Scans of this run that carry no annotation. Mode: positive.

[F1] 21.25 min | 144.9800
Mass | INTENSITY
----- | -----
62.9295 | 0.160
103.9557 | 0.123
121.9663 | 1.000
144.9823 | 0.035

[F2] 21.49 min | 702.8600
Mass | INTENSITY
----- | -----
55.0153 | 0.034
76.0535 | 0.038
76.8877 | 0.032
80.0204 | 0.039
90.9766 | 0.469
91.9300 | 0.051
96.0672 | 0.040
158.9645 | 0.687
226.9517 | 1.000
362.9268 | 0.192
365.3512 | 0.039
384.2135 | 0.040
455.2951 | 0.041
464.9373 | 0.046
505.5372 | 0.042
684.3439 | 0.051

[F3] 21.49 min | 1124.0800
Mass | INTENSITY
----- | -----
132.9107 | 0.048
140.8961 | 0.042
402.0012 | 0.052
559.5188 | 1.000
560.5218 | 0.190
577.1174 | 0.054
587.5478 | 0.946
588.5544 | 0.090
901.1956 | 0.057

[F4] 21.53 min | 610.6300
Mass | INTENSITY
----- | -----
63.9960 | 0.043
109.9062 | 0.051
127.0191 | 0.055
170.9907 | 0.053
281.2960 | 0.299
282.2789 | 1.000
299.3062 | 0.082
309.3263 | 0.337
310.3097 | 0.864
327.3374 | 0.234
565.5654 | 0.351

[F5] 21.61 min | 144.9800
Mass | INTENSITY
----- | -----
62.9295 | 0.164
103.9556 | 0.112
121.9662 | 1.000
144.9823 | 0.038

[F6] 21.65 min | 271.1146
Mass | INTENSITY
----- | -----
62.0329 | 0.020
112.0443 | 0.025
112.9324 | 0.023
124.0864 | 0.036
135.0028 | 0.278
179.9931 | 0.027
225.1115 | 0.031
230.1404 | 0.045
271.1151 | 1.000

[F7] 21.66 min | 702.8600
Mass | INTENSITY
----- | -----
90.9766 | 0.476
158.9642 | 0.613
226.9517 | 1.000
247.9781 | 0.030
294.9404 | 0.046
362.9272 | 0.125
651.2285 | 0.035

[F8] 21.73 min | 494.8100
Mass | INTENSITY
----- | -----
76.8911 | 0.038
90.9766 | 0.038
187.0368 | 1.000
188.0396 | 0.162
283.8649 | 0.050
360.8950 | 0.051
453.3323 | 0.323
454.3350 | 0.102

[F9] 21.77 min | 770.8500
Mass | INTENSITY
----- | -----
90.9767 | 0.646
158.9642 | 0.657
226.9520 | 1.000
243.0031 | 0.053
347.2001 | 0.060
362.9276 | 0.203

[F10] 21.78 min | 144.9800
Mass | INTENSITY
----- | -----
62.9295 | 0.157
103.9556 | 0.122
121.9662 | 1.000
144.9823 | 0.037

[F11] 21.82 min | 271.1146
Mass | INTENSITY
----- | -----
72.9840 | 0.040
90.9763 | 0.045
135.0027 | 0.439
142.8171 | 0.049
148.0861 | 0.044
195.9749 | 0.052
225.1095 | 0.058
271.1151 | 1.000

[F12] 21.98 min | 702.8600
Mass | INTENSITY
----- | -----
90.9767 | 0.455
158.9642 | 0.595
226.9515 | 1.000
294.9367 | 0.044
362.9272 | 0.140

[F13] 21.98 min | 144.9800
Mass | INTENSITY
----- | -----
62.9295 | 0.168
103.9556 | 0.113
121.9662 | 1.000
144.9823 | 0.041

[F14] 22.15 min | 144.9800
Mass | INTENSITY
----- | -----
62.9295 | 0.167
103.9556 | 0.112
121.9662 | 1.000
144.9823 | 0.039

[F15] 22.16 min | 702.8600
Mass | INTENSITY
----- | -----
59.0496 | 0.035
90.9767 | 0.589
158.9645 | 0.492
226.9515 | 1.000
227.2012 | 0.033
294.9397 | 0.038
362.9252 | 0.124
388.3782 | 0.030
403.4676 | 0.035

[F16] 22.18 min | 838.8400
Mass | INTENSITY
----- | -----
90.9767 | 0.271
158.9643 | 0.584
226.9518 | 1.000
238.2549 | 0.069
362.9255 | 0.116
719.1729 | 0.058

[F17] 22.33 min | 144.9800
Mass | INTENSITY
----- | -----
62.9295 | 0.168
103.9556 | 0.126
121.9662 | 1.000
144.9823 | 0.037

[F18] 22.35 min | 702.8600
Mass | INTENSITY
----- | -----
59.0496 | 0.090
90.9766 | 0.531
158.9642 | 0.639
226.9517 | 1.000
362.9267 | 0.112

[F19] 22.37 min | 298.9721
Mass | INTENSITY
----- | -----
90.9767 | 0.365
162.9980 | 1.000
184.8889 | 0.090

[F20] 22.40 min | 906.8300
Mass | INTENSITY
----- | -----
90.9767 | 0.378
112.1417 | 0.068
158.9639 | 0.455
167.0061 | 0.062
226.9518 | 1.000
263.0206 | 0.064
362.9278 | 0.098
383.1420 | 0.067
443.0343 | 0.067
539.0125 | 0.068
544.3092 | 0.072
729.8304 | 0.089
740.7112 | 0.080
861.5931 | 0.076

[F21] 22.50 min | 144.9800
Mass | INTENSITY
----- | -----
62.9295 | 0.159
103.9556 | 0.108
121.9662 | 1.000
144.9822 | 0.045

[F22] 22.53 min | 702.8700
Mass | INTENSITY
----- | -----
90.9767 | 0.502
158.9645 | 0.562
226.9518 | 1.000
362.9282 | 0.130

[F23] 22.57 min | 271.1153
Mass | INTENSITY
----- | -----
64.9779 | 0.030
68.9767 | 0.022
135.0031 | 0.328
162.9985 | 0.117
225.1114 | 0.044
230.1405 | 0.029
244.9363 | 0.027
271.1151 | 1.000

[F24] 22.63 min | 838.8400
Mass | INTENSITY
----- | -----
78.9641 | 0.037
90.9767 | 0.338
97.8851 | 0.034
107.0701 | 0.044
110.0490 | 0.043
158.9643 | 0.438
226.9519 | 1.000
273.8903 | 0.036
358.7749 | 0.049
362.9269 | 0.076
430.9109 | 0.055
513.8521 | 0.042
523.7144 | 0.045
752.0035 | 0.048

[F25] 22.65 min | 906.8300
Mass | INTENSITY
----- | -----
70.9594 | 0.072
79.0957 | 0.065
90.9767 | 0.319
158.9641 | 0.547
186.9032 | 0.069
194.9829 | 0.069
224.2404 | 0.067
226.9523 | 1.000
296.1194 | 0.077
362.9279 | 0.119
365.1502 | 0.076
438.1335 | 0.077

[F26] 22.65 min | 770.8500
Mass | INTENSITY
----- | -----
90.9767 | 0.423
158.9643 | 0.473
226.9517 | 1.000
362.9271 | 0.131
430.9144 | 0.039
464.7756 | 0.032

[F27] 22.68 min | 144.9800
Mass | INTENSITY
----- | -----
62.9295 | 0.164
103.9556 | 0.130
121.9662 | 1.000
144.9822 | 0.035

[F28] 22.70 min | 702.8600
Mass | INTENSITY
----- | -----
90.9767 | 0.426
158.9642 | 0.579
226.9516 | 1.000
362.9256 | 0.135

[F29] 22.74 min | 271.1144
Mass | INTENSITY
----- | -----
112.9846 | 0.034
135.0030 | 0.315
161.8732 | 0.032
225.1120 | 0.051
230.1398 | 0.045
231.1250 | 0.036
271.1146 | 1.000

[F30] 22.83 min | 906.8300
Mass | INTENSITY
----- | -----
90.9766 | 0.251
115.8689 | 0.055
158.9643 | 0.479
226.9512 | 1.000
272.8437 | 0.048
294.9409 | 0.047
319.7484 | 0.058
343.7206 | 0.049
362.9280 | 0.098
397.2666 | 0.046
430.9119 | 0.071

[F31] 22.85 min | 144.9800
Mass | INTENSITY
----- | -----
62.9295 | 0.167
103.9556 | 0.120
121.9662 | 1.000
144.9822 | 0.038

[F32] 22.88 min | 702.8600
Mass | INTENSITY
----- | -----
90.9767 | 0.506
158.9642 | 0.596
226.9516 | 1.000
362.9282 | 0.125

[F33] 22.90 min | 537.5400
Mass | INTENSITY
----- | -----
119.0060 | 0.034
127.0101 | 0.030
279.2776 | 0.031
281.2939 | 0.356
282.2784 | 1.000
283.2828 | 0.158
299.3054 | 0.213
325.8763 | 0.034

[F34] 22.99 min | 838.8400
Mass | INTENSITY
----- | -----
80.0204 | 0.039
90.9767 | 0.361
158.9642 | 0.587
221.8922 | 0.046
226.9519 | 1.000
254.1432 | 0.042
359.7718 | 0.043
362.9275 | 0.166
430.9140 | 0.163

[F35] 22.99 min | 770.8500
Mass | INTENSITY
----- | -----
90.9767 | 0.503
101.0199 | 0.036
158.9642 | 0.618
226.9518 | 1.000
258.1629 | 0.031
362.9275 | 0.154
430.9146 | 0.059
450.0490 | 0.030
650.7283 | 0.039
652.2634 | 0.031
715.8066 | 0.039

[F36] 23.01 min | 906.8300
Mass | INTENSITY
----- | -----
53.9189 | 0.044
68.0661 | 0.040
90.9768 | 0.342
106.9424 | 0.048
158.9640 | 0.472
180.2337 | 0.051
203.2217 | 0.061
207.2407 | 0.051
226.9519 | 1.000
349.6850 | 0.057
362.9280 | 0.087
413.8889 | 0.049
430.9148 | 0.058
457.4477 | 0.047
461.5627 | 0.061
609.7113 | 0.057

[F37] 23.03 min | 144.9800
Mass | INTENSITY
----- | -----
62.9295 | 0.159
103.9556 | 0.119
121.9662 | 1.000
144.9822 | 0.036

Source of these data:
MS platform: Q-Exactive plus
Preparation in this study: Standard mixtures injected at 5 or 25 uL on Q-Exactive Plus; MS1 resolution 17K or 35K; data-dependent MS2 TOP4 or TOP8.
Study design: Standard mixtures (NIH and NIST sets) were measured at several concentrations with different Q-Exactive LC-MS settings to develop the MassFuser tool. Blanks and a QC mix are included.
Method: MS1 resolution 17K, TOP8
Run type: standard
Material: NIST standard mixture
Dose: 0.25 relative concentration
Study: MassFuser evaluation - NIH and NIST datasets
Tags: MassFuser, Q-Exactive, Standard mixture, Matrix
